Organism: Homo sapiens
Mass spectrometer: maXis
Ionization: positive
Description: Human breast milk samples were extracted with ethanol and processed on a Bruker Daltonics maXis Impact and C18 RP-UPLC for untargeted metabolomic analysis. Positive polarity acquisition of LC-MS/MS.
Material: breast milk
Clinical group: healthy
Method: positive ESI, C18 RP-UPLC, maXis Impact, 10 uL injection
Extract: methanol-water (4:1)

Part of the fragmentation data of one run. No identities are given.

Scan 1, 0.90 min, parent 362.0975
TALL, above 25% of base peak: 85.0278 97.0303 127.0399 143.0025 145.0471 146.0268 152.0230 153.0129 165.0082 170.9978 177.0072 182.0300 183.0477 185.0127 191.0393 200.0398 201.0089 219.0207 220.0204 229.1142 261.0313 272.0661 279.0393 305.0889 347.0937 | MEDIUM, 5-25%: 105.0424 161.0267 182.9923 185.0420 189.0159 199.0166 204.0051 213.0744 227.0467 227.9086 245.0457

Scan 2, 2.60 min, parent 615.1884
TALL, above 25% of base peak: 337.1027 | MEDIUM, 5-25%: 301.0798 338.1082 497.1333 | SHORT, below 5%: 279.0571 279.0880 335.2706 345.0267 346.9807 353.0717 360.9773 371.0746 382.0591 389.9028 411.8377 413.0323 423.0127 430.0505 443.2080 522.0768 528.8165 537.5640 602.9547

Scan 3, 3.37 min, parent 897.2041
TALL, above 25% of base peak: 116.0693 211.1427 240.1324 371.2278 897.2041 | MEDIUM, 5-25%: 101.0692 129.1055 185.0949 186.0872 197.1642 229.1239 241.1220 298.1770 301.1123 313.1642 326.2273 327.1672 336.1873 343.2346 353.2233 354.1954 355.1911 370.1689 372.1934 372.2286 405.1907 441.2226 556.2726 583.2867 668.3947 696.3266 803.6487 853.9468 867.9412 868.1807 868.4446

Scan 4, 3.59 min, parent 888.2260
TALL, above 25% of base peak: 120.0801 286.1762 | MEDIUM, 5-25%: 183.1502 189.1261 191.1143 211.1447 219.1127 287.1837 385.2498 774.3495 774.6954 862.4003 | SHORT, below 5%: 84.0485 87.1054 103.0553 121.0834 197.1326 240.1378 275.0906 329.1834 443.7220 622.0514 670.7092 731.8485 744.3482 774.0366 775.3945 779.5726 807.8423 836.6882 851.3918 886.4097

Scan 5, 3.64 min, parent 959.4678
TALL, above 25% of base peak: 286.1759 | MEDIUM, 5-25%: 183.1494 189.1230 211.1461 287.1786 858.9064 | SHORT, below 5%: 184.1538 185.1320 212.1519 242.1469 373.1936 385.2496 728.4092 762.8516 826.1203 830.3938 845.7142 858.4081 859.1573 859.4049

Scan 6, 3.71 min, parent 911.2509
TALL, above 25% of base peak: 183.1475 211.1416 233.1647 286.1779 | MEDIUM, 5-25%: 120.0808 129.0983 270.1559 287.1767 287.1982 493.8817 512.2583 566.8929 830.5989 898.4730 901.8951 | SHORT, below 5%: 86.1041 141.1023 173.0909 212.1533 230.1129 288.1783 332.2036 515.7304 718.3673 734.6940 807.9858 851.0505

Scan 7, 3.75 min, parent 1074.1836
TALL, above 25% of base peak: 211.1448 286.1777 287.1772 | MEDIUM, 5-25%: 133.0585 183.1518 184.1540 212.1532 244.0860 385.2439 979.1250 979.4501 | SHORT, below 5%: 86.0976 189.1226 197.1320 214.0990 245.1026 270.1450 286.1435 296.1976 315.2103 387.2539 515.2760 686.4089 748.7874 771.9370 775.3279 845.7119 852.3848 868.7396 876.5768 896.4052 902.4117 939.7596 954.3077 973.5029 1049.8623

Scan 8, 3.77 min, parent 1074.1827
TALL, above 25% of base peak: 286.1750 | MEDIUM, 5-25%: 86.0969 120.9926 139.0574 183.1506 205.0841 211.1462 212.1454 310.2314 385.2469 401.2424 476.9432 528.2539 578.0760 632.7960 678.9213 692.7919 766.3821 778.0070 801.9460 803.0175 806.8877 812.6745 830.2581 845.7416 869.3980 869.7518 896.0827 940.8137 956.3005 979.1432 979.7922 1051.3914 | SHORT, below 5%: 940.4280

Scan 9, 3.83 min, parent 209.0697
TALL, above 25% of base peak: 209.0695 | MEDIUM, 5-25%: 151.0405 155.0390 191.0565 | SHORT, below 5%: 97.0315 103.0665 105.0132 113.0056 141.0121 149.0126 153.0140 165.0038 165.0383 171.0079 192.0698

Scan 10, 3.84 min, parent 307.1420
TALL, above 25% of base peak: 191.0590 209.0691 | MEDIUM, 5-25%: 155.0384 155.0674 171.0179 173.0493 210.0757 211.0719 227.0813 273.1495 | SHORT, below 5%: 108.0508 154.0492 167.0218 175.9814 179.9882 192.0645 205.0035 209.0316 209.1046 217.0739 222.9761 226.9858 230.9428 278.9330 305.1642 307.1415

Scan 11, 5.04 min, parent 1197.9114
TALL, above 25% of base peak: 169.0962 183.1476 198.1264 211.1432 226.1191 268.1654 436.2554 453.2438 511.2853 598.2922 624.3709 | MEDIUM, 5-25%: 115.0844 120.0811 136.0751 182.0988 212.1496 217.1353 233.1263 245.1272 260.1049 282.1815 323.1696 327.1623 340.1629 408.2639 410.2351 470.2298 480.3194 566.3196 578.3124 579.2941 621.3359 687.8801 917.4623 1143.6340 1144.6426

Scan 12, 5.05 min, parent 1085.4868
TALL, above 25% of base peak: 136.0741 183.1499 211.1444 226.1181 268.1654 436.2559 | MEDIUM, 5-25%: 181.0976 197.1285 198.1229 217.1342 227.1184 233.1284 245.1261 261.1195 282.1828 309.1558 318.1479 323.1710 339.2019 340.1575 344.1930 354.1781 367.2345 410.2348 422.2411 453.2414 459.2173 470.2447 473.2342 480.3098 566.3247 578.3029 598.3005 624.3708 699.3392 716.3599

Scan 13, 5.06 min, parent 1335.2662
TALL, above 25% of base peak: 183.1478 211.1464 226.1201 268.1606 367.2340 436.2563 487.2821 511.2873 1143.6619 | MEDIUM, 5-25%: 136.0794 168.0667 217.1337 228.1284 261.1189 262.1309 323.1698 340.1591 344.1922 359.2129 392.2241 410.2401 411.2592 437.2589 452.2767 453.2509 480.3125 512.2950 566.3251 596.3648 598.2887 632.3668 683.3777 712.3840 784.9348 889.5249 1189.7169

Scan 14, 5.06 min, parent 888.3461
TALL, above 25% of base peak: 183.1496 198.1230 211.1441 226.1189 | MEDIUM, 5-25%: 129.1037 136.0776 169.1345 197.1279 217.1350 226.1544 227.1068 233.1311 245.1276 252.1081 257.1230 261.1224 268.1645 282.1793 309.1559 323.1695 325.1860 340.1622 340.1804 354.1778 387.1984 410.2407 436.2547 480.3153 500.2823 507.2239 511.2863 624.3648 629.3275 677.3891 698.3573 716.3537

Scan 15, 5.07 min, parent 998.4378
TALL, above 25% of base peak: 183.1481 211.1452 226.1181 | MEDIUM, 5-25%: 101.0722 136.0750 169.1330 198.1238 209.0915 217.1320 227.1132 233.1260 245.1277 268.1655 282.1794 309.1550 318.1445 323.1716 340.1612 340.1833 354.1771 367.2331 387.1983 410.2360 436.2549 453.2458 470.2367 473.2384 500.2835 507.2190 511.2895 550.2922 578.2934 624.3716 629.3250 677.3940 716.3547

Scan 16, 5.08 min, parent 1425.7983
TALL, above 25% of base peak: 198.1229 226.1185 356.1937 436.2563 511.2840 598.3081 624.3723 | MEDIUM, 5-25%: 183.1473 211.1428 309.1573 323.1718 324.1792 327.1653 408.2502 437.2615 440.2521 470.2443 471.2470 487.2667 512.2891 599.3011 640.3817 640.8901 666.3625 697.3637 753.4474 835.9803 903.2565 1015.8195 1016.0703 1190.1549 1190.4059 1354.4530 1354.7661 1406.2913 1407.8816

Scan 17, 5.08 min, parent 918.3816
TALL, above 25% of base peak: 183.1487 198.1233 211.1440 226.1182 354.1767 | MEDIUM, 5-25%: 110.0723 120.0785 129.1011 136.0750 169.1340 217.1353 226.1560 227.1210 243.1068 243.1438 245.1304 280.1662 309.1551 323.1712 325.1849 339.2021 410.2396 436.2545 448.2304 453.2449 507.2217 511.2895 533.3120 584.3340 598.3013 604.3342 624.3692 640.3683 697.3721 698.3510 862.4733

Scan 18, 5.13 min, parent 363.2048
TALL, above 25% of base peak: 237.1007 | MEDIUM, 5-25%: 183.0689 201.0783 219.0894 238.1054 255.1123 | SHORT, below 5%: 220.0947 239.0981 363.2026

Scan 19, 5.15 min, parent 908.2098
TALL, above 25% of base peak: 183.1504 197.1295 211.1421 226.1189 340.1917 | MEDIUM, 5-25%: 115.0874 129.1004 169.1354 198.1213 205.1204 212.1487 217.1350 226.1517 243.1066 245.1292 268.1692 309.1534 314.1489 327.1645 354.1780 379.1802 429.2436 437.2164 453.2384 474.2652 478.2823 507.2229 511.3008 522.2978 535.3090 578.3318 581.3010 582.2921 596.3808 624.3704 812.4301

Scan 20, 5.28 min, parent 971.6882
TALL, above 25% of base peak: 226.1184 | MEDIUM, 5-25%: 86.0977 169.1336 173.1294 183.1465 184.1679 198.1247 203.1223 211.1404 212.1504 217.1304 227.1136 230.1189 295.1677 309.1618 310.2130 323.1737 325.1867 327.1700 339.2099 354.1767 397.2274 410.2300 436.2573 453.2458 467.2482 470.2492 484.2968 493.2679 507.2177 540.8363 624.3701 697.3824 777.0869 777.7555 784.9687

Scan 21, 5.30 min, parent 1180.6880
TALL, above 25% of base peak: 183.1468 211.1423 226.1192 268.1629 323.1727 367.2330 436.2534 453.2440 566.3265 911.4913 1143.6420 | MEDIUM, 5-25%: 110.0722 169.1330 197.1261 198.1231 207.1129 233.1324 280.1663 282.1804 327.1666 340.1651 354.1773 363.1652 408.2617 410.2424 426.2375 437.2223 480.3198 511.2902 567.3357 624.3698 862.4798 889.5339 912.4959 1074.5519 1144.6440

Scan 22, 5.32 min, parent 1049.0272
TALL, above 25% of base peak: 183.1491 226.1188 323.1718 | MEDIUM, 5-25%: 169.0968 169.1330 198.1244 211.1446 212.1451 227.1030 227.1262 233.1294 268.1659 282.1855 318.1437 327.1663 339.2033 340.1758 354.1797 367.2325 410.2355 436.2546 453.2458 470.2447 511.2831 549.3440 552.3186 565.3091 566.3271 578.3013 598.3030 624.3713 697.3713 776.4747 862.4755 911.4921 912.5089

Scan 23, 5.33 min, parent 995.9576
TALL, above 25% of base peak: 198.1245 211.1447 226.1181 323.1721 | MEDIUM, 5-25%: 136.0750 169.0957 169.1332 183.1497 197.1254 207.1113 226.1557 227.1197 245.1306 268.1652 280.1650 282.1802 310.2099 324.2278 339.2065 340.1618 340.1922 354.1786 408.2587 410.2403 436.2546 448.2361 453.2401 465.2202 473.2376 480.3225 511.2900 565.3039 566.3256 578.3050 599.3050 624.3712

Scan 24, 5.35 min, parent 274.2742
TALL, above 25% of base peak: 274.2720 | MEDIUM, 5-25%: 106.0868 230.2454 237.0974 256.2625 | SHORT, below 5%: 88.0780 113.9619 130.9991 132.9566 133.0315 136.9285 148.1037 149.9999 154.9797 163.0410 167.0247 173.0141 174.9101 183.0681 201.0466 203.0226 212.2470 231.1439 239.9642 255.1101 257.1400 257.2670

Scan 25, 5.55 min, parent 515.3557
TALL, above 25% of base peak: 269.1728 | MEDIUM, 5-25%: 181.0115 216.9996 244.9609 247.1202 270.1790 271.1670 316.9319 321.1492 401.2148 | SHORT, below 5%: 185.0300 221.9320 229.1238 243.0659 262.9680 265.0566 267.9767 277.0425 283.1404 288.8862 337.2044 341.0238 348.1616 387.0147 407.9398 429.9528 477.0176

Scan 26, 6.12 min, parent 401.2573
TALL, above 25% of base peak: 247.1217 265.1313 | MEDIUM, 5-25%: 211.0995 229.1109 248.1254 249.1562 266.1341 283.1424 | SHORT, below 5%: 267.1296 284.1469

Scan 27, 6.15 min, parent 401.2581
TALL, above 25% of base peak: 247.1210 265.1318 | MEDIUM, 5-25%: 211.1015 229.1113 248.1246 249.1555 266.1362 283.1419 | SHORT, below 5%: 101.0225 205.0772 259.0935 284.1530 285.1483 327.1785

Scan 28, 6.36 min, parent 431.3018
TALL, above 25% of base peak: 112.0282 167.0232 203.1109 223.0497 275.1516 349.1900 | MEDIUM, 5-25%: 121.0334 131.0010 149.0123 224.0501 239.1317 257.1434 276.1565 293.1615 294.1937 331.1816 332.1816 | SHORT, below 5%: 100.9919 103.0220 185.0282 191.0216 241.0607 257.2113 294.1691 295.1910 311.1760 313.1696 350.1921 351.1881

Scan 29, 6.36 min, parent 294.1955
TALL, above 25% of base peak: 112.0276 131.0011 149.0120 167.0224 223.0492 239.1324 257.1426 275.1526 | MEDIUM, 5-25%: 103.0227 112.9923 116.9850 185.0375 224.0538 257.2144 276.1557 277.1515 | SHORT, below 5%: 97.0201 98.9754 100.9893 109.0989 119.0001 121.0304 123.1329 132.0087 167.0638 168.0294 172.0331 185.0774 186.1377 190.0831 194.0846 219.1754 240.1383 247.0977 276.2124 279.1431

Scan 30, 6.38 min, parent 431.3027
TALL, above 25% of base peak: 112.0277 167.0224 223.0490 275.1522 331.1795 349.1903 | MEDIUM, 5-25%: 95.0897 121.0286 131.0015 149.0108 165.1631 203.1107 225.0526 239.1277 257.1427 293.1625 294.1950 311.1847 313.1784 | SHORT, below 5%: 112.0971 130.0385 134.9981 149.0872 183.1740 196.0399 224.0535 294.1641 294.7001 295.1917 329.1977 331.2526 332.1869 337.2005 347.2055 350.1928 353.1873

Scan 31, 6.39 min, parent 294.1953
TALL, above 25% of base peak: 131.0020 149.0113 167.0220 223.0510 239.1329 257.1434 275.1525 | MEDIUM, 5-25%: 95.0884 99.0800 100.9918 104.1334 109.0978 111.0099 112.0286 112.9900 116.9834 119.0805 121.0333 139.0042 163.0271 165.0069 175.0675 195.0731 203.1440 206.9349 207.1687 212.1406 219.1765 224.0511 235.0775 265.1282 276.1519 278.1597

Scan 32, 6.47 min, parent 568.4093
TALL, above 25% of base peak: 294.1956 297.2038 | MEDIUM, 5-25%: 203.1116 212.1170 223.0494 275.1522 294.6957 298.2071 331.1804 349.1894 | SHORT, below 5%: 112.0284 149.0126 167.0238 257.1487 257.2083 293.2092 295.1956 313.1687 332.1829

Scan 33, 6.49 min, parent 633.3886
TALL, above 25% of base peak: 257.1428 275.1546 293.1635 313.1688 331.1824 359.1702 | MEDIUM, 5-25%: 146.9801 167.0213 178.9957 239.1306 257.2087 258.1424 276.1525 279.1410 285.1519 297.2142 298.1664 311.1793 321.1169 323.1922 349.1962 360.1765 377.1840 378.1868 395.2099 407.2044 423.6506 437.1421 495.3318 513.3387 531.3491 551.1913 591.2592 | SHORT, below 5%: 144.0659 467.2628 481.1344

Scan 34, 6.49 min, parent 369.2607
TALL, above 25% of base peak: 257.1410 275.1513 | MEDIUM, 5-25%: 102.0886 136.0876 136.9270 143.0003 149.0116 164.9829 167.0257 184.9509 203.0185 233.0468 239.1281 240.1307 258.1380 276.1542 291.1659 293.1640 294.1659 313.1650 325.2066

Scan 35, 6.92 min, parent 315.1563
TALL, above 25% of base peak: 275.1530 293.1635 | MEDIUM, 5-25%: 105.0327 151.0161 219.1793 239.1347 257.1397 258.1421 271.0993 276.1570 311.1779 | SHORT, below 5%: 117.9658 120.0898 149.0590 150.0662 154.9896 170.9914 172.9859 173.0152 175.1457 175.9942 191.0499 205.0718 211.0371 220.1795 231.1044 253.0859 255.1102 260.1499 269.0880 273.1136 275.2024 279.2310 291.1242 294.1674 313.1663

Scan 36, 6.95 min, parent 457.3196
TALL, above 25% of base peak: 275.1523 293.1629 | MEDIUM, 5-25%: 239.1312 257.1422 276.1570 277.1851 294.1676 311.1742 | SHORT, below 5%: 258.1461

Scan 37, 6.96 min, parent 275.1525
TALL, above 25% of base peak: 257.1400 275.1525 | MEDIUM, 5-25%: 239.1322 | SHORT, below 5%: 83.0116 84.9632 97.9727 102.9696 111.0019 125.1008 140.0029 143.0894 146.9948 147.0412 149.0237 153.0233 165.0436 166.0116 174.9925 187.9297 189.0399 191.0437 193.0760 195.0533 198.2173 223.1535 237.1377 240.1354 241.1420 243.1342 251.1138 257.1841 258.1449 259.1214 259.1420 259.1991 273.1649

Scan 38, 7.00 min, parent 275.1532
TALL, above 25% of base peak: 257.1422 275.1530 | MEDIUM, 5-25%: 239.1304 240.1342 258.1455 | SHORT, below 5%: 111.9807 120.0533 127.0048 128.9875 135.0023 141.0562 153.0278 165.0076 171.0339 204.9961 230.0453 230.9299 233.1105 239.1755 241.1527 256.2622 257.1865 259.1759

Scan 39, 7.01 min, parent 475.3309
TALL, above 25% of base peak: 275.1527 293.1625 | MEDIUM, 5-25%: 239.1325 257.1421 276.1572 294.1697 311.1727 | SHORT, below 5%: 258.1422 312.1820

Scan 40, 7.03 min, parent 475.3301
TALL, above 25% of base peak: 275.1522 293.1637 | MEDIUM, 5-25%: 239.1341 257.1413 276.1575 | SHORT, below 5%: 258.1478 276.2083 277.1631 294.1676 311.1725 316.1795 457.3182
